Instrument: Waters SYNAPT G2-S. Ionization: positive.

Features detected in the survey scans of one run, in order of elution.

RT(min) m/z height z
8.60 205.0677 4.4e3 -
8.60 826.9977 4.2e3 -
8.60 648.0576 4.1e3 -
8.60 369.2477 3.9e3 -
8.60 128.0180 3.4e3 -
8.60 701.9818 3.4e3 -
8.60 541.0138 3.3e3 -
8.60 457.9602 2.7e3 -
8.60 165.9745 2.6e3 -
8.60 400.0277 2.3e3 -
8.60 420.0120 2.2e3 -
8.60 815.0235 2.0e3 -
8.60 670.0389 1.8e3 -
8.60 275.0135 1.4e3 -
8.60 240.2312 1.4e3 -
8.60 828.9884 1.2e3 -
8.66 344.0309 6.7e3 -
8.66 350.0830 6.4e3 -
8.66 817.0354 3.6e3 -
8.66 230.1379 3.5e3 -
8.66 421.1822 2.7e3 -
8.66 560.9963 2.2e3 -
8.66 239.1130 1.8e3 -
8.66 298.1850 1.8e3 -
8.66 707.9865 1.6e3 -
8.66 354.1048 1.3e3 -
8.75 144.1017 6.7e3 -
8.75 316.1352 5.6e3 -
8.75 258.1328 4.8e3 -
8.75 332.1093 4.6e3 -
8.75 785.2195 4.2e3 -
8.75 825.1370 2.8e3 -
8.75 243.0944 2.5e3 -
8.75 806.2021 2.2e3 -
8.75 524.3677 2.0e3 -
8.75 520.3365 2.0e3 -
8.75 340.2218 1.7e3 -
8.75 522.3514 1.6e3 -
8.81 144.0654 6.1e3 -
8.81 496.3370 5.2e3 1
8.81 383.1143 4.0e3 -
8.81 399.0881 3.9e3 -
8.81 633.0968 2.8e3 -
8.81 227.9694 2.7e3 -
8.81 282.1535 2.6e3 -
8.81 715.1725 2.2e3 -
8.81 544.3364 1.6e3 -
8.81 587.2012 1.3e3 -
8.89 835.1795 5.3e3 1
8.89 244.0780 4.9e3 -
8.89 518.3190 4.7e3 -
8.89 260.0524 4.5e3 -
8.89 823.1793 4.4e3 1
8.89 116.0707 4.0e3 -
8.89 291.0686 3.7e3 -
8.89 581.1738 3.5e3 -
8.89 746.1083 3.1e3 -
8.89 565.2016 2.9e3 -
8.89 649.2370 2.5e3 -
8.89 841.1563 2.4e3 -
8.89 662.1159 2.2e3 -
8.89 812.2696 2.1e3 -
8.89 521.1750 2.0e3 -
8.89 843.2804 1.8e3 -
8.89 671.1842 1.7e3 -
8.89 565.1430 1.6e3 -
8.89 126.0552 1.4e3 -
8.89 685.2253 1.4e3 -
8.89 536.1624 1.4e3 -
8.95 195.0529 6.6e3 -
8.95 534.2927 5.8e3 1
8.95 162.0758 5.5e3 -
8.95 773.2139 5.1e3 1
8.95 703.1380 5.1e3 1
8.95 529.1074 3.4e3 -
8.95 631.2266 3.2e3 -
8.95 721.1492 3.0e3 -
8.95 218.0415 2.7e3 -
8.95 593.1748 2.5e3 -
8.95 558.2930 2.4e3 -
8.95 350.2265 2.1e3 -
8.95 420.1343 2.1e3 -
8.95 785.3093 1.8e3 -
8.95 512.2004 1.8e3 -
8.95 780.5487 1.7e3 -
8.95 653.1758 1.7e3 -
8.95 582.2926 1.6e3 -
8.95 562.3242 1.6e3 -
8.95 673.2277 1.4e3 -
9.01 171.1490 6.7e3 -
9.01 381.2492 5.5e3 -
9.01 741.2862 5.3e3 -
9.01 188.1753 5.1e3 -
9.01 610.1805 4.4e3 -
9.01 100.0760 4.3e3 -
9.01 661.2148 3.0e3 -
9.01 704.2373 2.9e3 -
9.01 537.1541 2.2e3 -
9.01 399.1054 1.8e3 -
9.01 551.1518 1.8e3 -
